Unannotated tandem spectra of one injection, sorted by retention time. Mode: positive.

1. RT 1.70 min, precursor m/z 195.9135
large | 135.045
medium | 107.048; 136.937; 109.064
small | 135.080; 152.931; 167.942; 157.950; 148.075; 154.936; 125.004; 98.057; 174.951; 84.958; 156.971; 142.015; 136.921; 91.052; 110.973; 136.889; 98.986; 162.899; 76.929; 142.935; 154.917; 172.942; 177.904; 117.955

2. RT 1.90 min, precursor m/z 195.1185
large | 135.043
medium | 107.049; 136.048; 135.005; 149.073; 151.069; 112.952; 135.084; 157.020; 161.968; 108.047; 108.877; 151.127
small | 102.938; 152.902; 133.940; 138.952; 150.912; 80.945; 109.925; 172.921; 154.939; 174.971; 136.930; 90.902; 138.127; 96.934; 141.971

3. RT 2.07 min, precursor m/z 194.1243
large | 135.043; 107.050
medium | 136.053
small | 194.123; 136.934; 149.067; 172.950; 158.905; 102.944; 156.976; 183.914; 155.974; 183.984; 84.960; 149.047; 151.060; 162.897; 152.903; 171.078

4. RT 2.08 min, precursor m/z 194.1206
large | 135.044; 107.047
medium | 163.925; 194.117; 134.899
small | 171.918; 178.953; 141.967; 74.975; 84.959; 136.047; 83.050; 133.984; 162.895; 125.961; 174.031; 181.100; 168.920; 131.920; 152.904

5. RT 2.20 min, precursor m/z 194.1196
large | 135.043; 107.048
medium | 136.049
small | 82.932; 91.052; 110.956; 109.976; 109.050; 143.003; 98.984; 105.043; 188.920; 107.958; 149.079

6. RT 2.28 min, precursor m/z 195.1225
large | 135.044
medium | 107.050
small | 108.051; 136.054; 93.074; 105.072; 158.926; 82.933; 81.033; 188.927; 76.928

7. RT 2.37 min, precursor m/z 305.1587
large | 305.158
medium | 84.960
small | 195.902; 130.038; 84.079; 139.960; 143.859; 141.918; 127.005; 207.110; 229.920; 245.073; 253.941; 185.013; 303.143; 206.917; 135.009; 141.005; 118.942; 140.069; 235.064; 133.929; 107.081; 188.065; 198.133; 232.937; 115.006; 209.057

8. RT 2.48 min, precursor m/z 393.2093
large | 393.210
medium | 316.910; 214.995; 274.941; 83.909; 288.944; 224.026; 295.863; 270.917
small | 347.192; 312.039; 329.069; 85.986; 222.875; 279.102; 304.839; 299.108; 370.893; 229.914; 254.994; 380.148; 329.981; 313.936; 322.986; 262.932; 326.775; 209.029; 325.151

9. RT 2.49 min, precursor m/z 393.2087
large | 393.210
medium | 268.910; 310.987; 172.038; 115.002; 306.996; 342.995
small | 98.984; 160.989; 192.963; 378.791; 110.068; 312.861; 136.930; 180.066; 391.200; 262.034; 320.803; 363.362; 317.906; 344.948; 188.962; 153.021; 291.827; 247.885; 289.983; 201.944; 273.894

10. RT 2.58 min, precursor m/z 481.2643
large | 481.263
medium | 335.993; 173.081; 145.088; 298.184; 158.966; 340.394; 396.952; 217.053; 248.077; 281.979; 266.986; 287.126; 298.007; 359.241
small | 162.006; 257.946; 327.242; 98.096; 138.905; 235.122; 478.253; 340.808; 146.069; 254.892; 424.837; 194.926; 359.173

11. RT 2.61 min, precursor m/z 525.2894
large | 525.285
medium | 388.805
small | 403.128; 236.954; 328.896; 252.839; 283.036; 153.007; 336.862; 400.390; 330.934; 331.227; 390.973; 264.170; 285.901; 365.856; 293.952; 298.960; 353.890; 332.892; 270.879; 396.186; 449.227; 308.019; 444.817; 193.916; 370.165; 259.048

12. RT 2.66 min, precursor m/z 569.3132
large | 569.313
medium | 231.982; 283.970; 136.063; 99.115; 342.754; 529.953
small | 300.854; 366.750; 368.910; 375.758; 452.719; 504.825; 406.693; 486.887; 305.041; 391.388; 297.078; 524.750; 486.956; 442.938; 550.921; 352.893; 509.221; 523.839

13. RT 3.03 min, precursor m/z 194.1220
large | 135.043
medium | 107.048; 136.048
small | 152.955; 117.062; 136.932; 98.061; 170.942; 105.071; 146.953; 138.967; 81.068; 137.106; 92.950; 132.966; 178.918

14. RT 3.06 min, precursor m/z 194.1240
large | 135.044
medium | 136.046; 107.050
small | 98.057; 168.932; 98.009; 191.982; 129.959; 108.068; 112.952; 128.897; 127.005; 136.930; 174.984; 90.901; 151.934; 183.912; 79.052; 107.929; 160.911

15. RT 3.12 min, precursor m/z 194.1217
large | 135.043; 107.047
medium | 118.922; 121.085; 136.046; 108.052; 97.010; 124.072
small | 133.936; 113.985; 162.906; 134.028; 190.964; 85.027; 111.056; 98.951; 180.909; 80.057; 165.898; 81.068; 93.057; 105.071; 131.915; 135.100; 149.106

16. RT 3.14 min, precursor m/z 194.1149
large | 135.045
medium | 107.051; 194.119; 170.961
small | 145.997; 123.055; 162.896; 131.953; 152.952; 157.106; 130.889; 136.044; 172.948; 108.043; 131.995; 111.010; 132.900; 122.088; 153.136; 176.004; 180.907

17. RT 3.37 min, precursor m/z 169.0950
large | 84.960
medium | 84.936; 78.996; 120.068
small | 169.093; 123.074; 141.996; 102.968; 156.079; 135.035; 85.037; 137.004; 154.948; 139.119; 105.068

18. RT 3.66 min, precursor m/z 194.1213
large | 135.044; 107.048
medium | 186.935; 150.976
small | 158.961; 108.053; 139.061; 90.901; 139.015; 157.065; 98.059; 170.960; 136.048; 97.990; 134.936; 83.087; 130.014; 130.884; 149.058; 170.908; 137.043; 89.038; 161.009; 167.055; 175.030; 109.076; 124.988; 131.948

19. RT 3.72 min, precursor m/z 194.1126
large | 135.043; 107.049
medium | 136.044; 134.945
small | 124.092; 105.066; 151.104; 92.899; 164.922; 185.049; 92.056; 160.912; 98.989; 137.051; 194.113; 77.037; 130.935; 148.896; 83.927; 118.953; 153.952; 184.944; 149.107

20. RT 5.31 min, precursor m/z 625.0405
large | 622.028
medium | 623.031; 540.007
small | 477.991; 558.018; 393.970; 455.988

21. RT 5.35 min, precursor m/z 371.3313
large | 268.264
medium | 269.261; 270.959; 271.265; 288.984; 276.988; 306.805; 308.916; 349.054; 247.938
small | 95.085; 167.994; 260.168; 217.946; 103.006; 285.850; 291.939; 95.011; 204.900; 287.805; 242.876; 284.843; 288.289; 234.908; 147.037; 164.927; 351.949; 333.003

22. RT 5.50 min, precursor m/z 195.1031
large | 135.044; 107.049
medium | 121.028; 167.068; 141.012; 95.053; 96.052; 154.085; 118.923; 140.948; 188.926; 193.163; 180.110; 76.928
small | 118.947; 170.966; 85.940; 98.059; 136.048; 180.911; 115.961; 131.971; 154.016; 126.042; 134.940; 158.952; 77.035; 156.962

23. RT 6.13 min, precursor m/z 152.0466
large | 125.104; 140.929
medium | 134.942; 121.084; 81.936; 88.996; 111.090

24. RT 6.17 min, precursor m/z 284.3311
large | 284.334
medium | 170.123; 107.088; 219.053
small | 121.098; 231.904; 131.070; 202.878; 249.138; 147.078; 174.899; 181.008; 154.956; 180.983; 148.093; 152.887

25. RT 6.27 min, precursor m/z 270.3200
large | 186.226; 102.127
medium | 254.252; 134.947; 109.100; 199.045; 100.931; 114.950; 184.212; 259.103; 166.940

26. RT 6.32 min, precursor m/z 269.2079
large | 186.222; 227.084; 249.087; 184.208
medium | 135.045; 204.127; 167.065; 175.003; 185.050; 93.067; 204.893; 153.127; 196.995; 260.107

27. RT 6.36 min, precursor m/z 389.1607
large | 247.045; 229.035
medium | 323.077; 91.053; 211.023; 287.055; 305.068; 248.050; 288.057; 229.071; 230.051
small | 269.045; 212.027; 325.068; 231.034; 256.920; 281.930; 303.146; 194.998; 271.157; 306.062; 203.018; 303.077; 249.051

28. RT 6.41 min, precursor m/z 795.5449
large | 795.537
medium | 90.976
small | 194.015; 740.046; 218.922; 545.018; 403.038; 340.195; 184.070; 117.961; 341.195; 583.196; 674.207; 738.532; 286.972; 701.484; 116.921; 315.181; 398.881; 661.000; 703.851; 560.937; 390.986; 729.940; 459.029; 518.344; 557.508; 609.039

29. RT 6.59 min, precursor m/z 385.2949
large | 385.295
medium | 225.043
small | 281.051; 149.045; 296.870; 184.889; 81.066; 155.110; 116.986; 308.026; 241.086; 383.308; 104.021; 227.027; 265.147; 323.177; 266.103; 185.188; 252.964; 253.881; 223.068; 228.919; 163.148; 299.059; 245.828; 184.983; 207.032

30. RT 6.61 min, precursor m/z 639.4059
large | 639.406
small | 581.421; 637.092; 338.135; 184.108; 184.891; 322.160; 365.191; 260.958; 583.039; 252.266; 400.806; 158.965; 430.264; 346.234; 437.102; 116.974; 307.267; 267.817; 322.244; 580.317; 343.130; 576.367; 439.098; 582.419

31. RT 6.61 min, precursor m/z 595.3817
large | 595.382
medium | 158.998
small | 184.074; 319.224; 384.146; 308.134; 345.166; 358.851; 306.842; 311.311; 188.112; 291.085; 252.883; 90.976; 509.263; 361.006; 446.159; 226.947; 472.389; 593.320; 147.122; 189.103; 479.241; 532.972; 284.810; 340.356; 469.241; 539.334

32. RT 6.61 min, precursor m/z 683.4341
large | 683.432
medium | 370.869; 398.155; 137.100; 94.945; 572.051
small | 216.922; 358.952; 265.178; 488.293; 78.952; 118.963; 128.956; 261.016; 316.030; 333.127; 340.849; 90.975; 264.162; 224.883; 403.281; 402.234; 676.187; 438.716; 198.852; 374.834; 552.535; 307.994

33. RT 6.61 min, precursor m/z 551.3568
large | 551.355
medium | 245.157; 337.177
small | 345.254; 209.073; 389.242; 223.098; 325.211; 164.077; 295.185; 323.259; 350.095; 375.214; 549.309; 126.024; 259.118; 373.223; 382.086; 535.384; 149.018; 307.011; 262.063; 336.291

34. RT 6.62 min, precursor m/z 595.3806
large | 595.382
medium | 151.038; 118.973
small | 226.993; 291.194; 151.984; 195.055; 563.817; 592.337; 256.939; 295.998; 543.256; 141.053; 96.044; 410.100; 252.873; 183.093; 199.089; 455.256; 219.001; 243.205; 258.909; 184.074; 422.074; 480.060; 267.127; 177.014; 381.052

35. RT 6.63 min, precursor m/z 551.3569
large | 551.355
small | 140.070; 195.062; 411.095; 318.194; 271.202; 353.264; 247.000; 279.151; 329.015; 181.051; 347.956; 483.126; 184.899; 352.834; 548.502; 134.066; 274.888; 281.923; 333.274; 117.959; 77.003; 286.156; 343.124; 364.808; 548.361; 493.277; 261.916

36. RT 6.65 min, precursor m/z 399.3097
large | 399.310
medium | 195.072; 397.290; 149.066; 185.897; 238.081; 249.123; 157.016; 321.295; 329.991; 298.941; 186.906; 226.941; 163.144; 222.995; 96.991; 171.033; 90.975; 303.046; 149.134; 159.969; 311.946
small | 229.276; 233.003; 162.906; 170.034; 320.129; 333.818

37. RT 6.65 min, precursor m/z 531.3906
large | 531.386
medium | 529.369; 283.257
small | 334.084; 444.187; 451.089; 92.057; 425.246; 114.069; 394.180; 242.999; 302.865; 357.120; 248.852; 112.043; 221.092; 286.891; 511.289; 356.831; 307.063; 449.352; 161.018; 175.044; 464.375; 381.296; 497.314; 526.739; 237.071

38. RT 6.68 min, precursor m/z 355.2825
large | 355.282
medium | 133.066
small | 119.051; 87.025; 115.056; 218.877; 90.976; 101.040; 183.120; 164.045; 120.058; 187.110; 253.133; 115.006; 131.068; 98.990; 148.084; 78.985; 268.044; 96.993; 272.885; 184.071; 134.067; 161.096; 271.047; 124.963; 135.050; 203.072

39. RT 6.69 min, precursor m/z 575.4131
large | 575.411
small | 181.058; 390.324; 409.859; 137.095; 278.798; 144.914; 539.989; 224.883; 261.853; 185.892; 294.367; 360.222; 147.067; 193.884; 252.062; 505.394; 376.285; 385.208; 153.052; 320.221; 573.231; 241.129; 315.191; 344.143; 573.382; 533.158; 364.151

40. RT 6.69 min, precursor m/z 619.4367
large | 540.006; 619.438
medium | 477.989; 558.016; 455.985; 541.005; 331.953; 475.994; 393.964; 413.978; 351.963; 415.974
small | 411.976; 371.972; 349.970; 477.011; 494.004; 457.979; 289.942; 395.964; 602.021; 333.944; 125.992; 291.934; 309.954; 311.946; 269.937

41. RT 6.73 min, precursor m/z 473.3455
large | 473.349
medium | 182.086; 283.256; 226.959; 267.132
small | 181.927; 407.179; 312.138; 455.280; 80.947; 224.875; 204.022; 285.245; 317.130; 330.119; 184.072; 184.888; 196.976; 242.841; 265.043; 240.889; 198.017; 376.824; 450.218; 195.004

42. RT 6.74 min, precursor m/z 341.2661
large | 341.269
medium | 81.068; 83.086; 185.080; 122.106; 135.042; 138.124
small | 119.085; 129.108; 128.984; 149.131; 84.080; 157.137; 153.158; 207.133; 270.010; 157.085; 161.134; 243.045; 82.066; 240.225

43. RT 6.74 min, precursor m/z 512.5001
large | 256.264; 283.264
medium | 257.273; 88.073; 284.267; 137.171; 311.291
small | 212.085; 237.101; 258.863; 283.085; 158.963; 262.863; 173.136; 174.022; 260.875; 255.093; 228.226; 258.263; 274.273; 226.955; 109.101; 196.918; 295.089; 347.061; 119.088; 184.877; 259.228

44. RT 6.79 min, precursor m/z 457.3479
large | 115.968; 212.202; 123.117; 95.087; 202.900; 455.337; 171.056
medium | 390.211; 177.095; 223.092; 173.953; 270.248; 111.083; 211.035; 249.006; 455.370

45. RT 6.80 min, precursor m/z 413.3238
large | 413.325
medium | 382.216; 362.315
small | 81.072; 159.989; 268.156; 148.982; 219.095; 411.259; 175.033; 350.980; 90.978; 411.309

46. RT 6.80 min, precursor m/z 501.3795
large | 501.378
medium | 90.977; 265.204; 233.097; 218.021; 130.993; 399.255; 443.339; 237.104; 469.259; 121.031; 499.390; 149.044; 159.968; 499.165; 226.951
small | 82.943; 158.963; 387.211; 187.030; 227.140; 241.271; 251.039; 499.354; 202.892; 301.055; 372.153; 261.129

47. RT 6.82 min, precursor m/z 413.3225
large | 413.327
medium | 184.889
small | 82.029; 372.980; 95.086; 161.014; 80.947; 411.296; 284.814; 291.252

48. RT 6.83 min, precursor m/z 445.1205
large | 443.335
medium | 149.045; 167.055; 225.045; 226.039; 359.026; 128.954
small | 329.790; 344.003; 206.894; 190.091; 326.001; 261.129; 381.298; 148.065; 277.141; 252.021; 297.174; 301.082; 342.996; 360.025

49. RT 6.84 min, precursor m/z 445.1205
large | 443.339
medium | 359.034; 225.042; 149.047; 285.009; 361.027; 130.954; 242.838; 326.986; 260.034
small | 313.157; 342.030; 148.065; 329.086; 118.052; 128.951; 341.017; 398.207; 383.117; 297.191; 207.011; 176.033; 311.178; 269.958; 181.057; 331.220

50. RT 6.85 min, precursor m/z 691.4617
large | 691.459
medium | 143.979; 648.535; 392.829; 284.823; 673.509; 526.544; 614.373; 689.654; 131.056; 689.410; 254.256; 140.975
small | 216.927; 169.164; 174.974; 300.872; 505.120; 580.209; 641.066; 148.929; 413.274; 377.254; 358.205; 243.053; 226.948; 382.297; 546.175

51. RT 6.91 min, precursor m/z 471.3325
large | 471.329
medium | 240.233; 80.947; 194.154; 357.150; 469.371; 285.063; 274.033
small | 90.976; 268.122; 132.992; 377.252; 200.044; 335.262; 235.984; 242.084; 268.814; 269.224; 184.029; 255.101; 429.302; 451.358; 237.021; 279.145; 289.084; 411.282; 284.259; 199.982

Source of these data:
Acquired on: maXis
Run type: blank
Method: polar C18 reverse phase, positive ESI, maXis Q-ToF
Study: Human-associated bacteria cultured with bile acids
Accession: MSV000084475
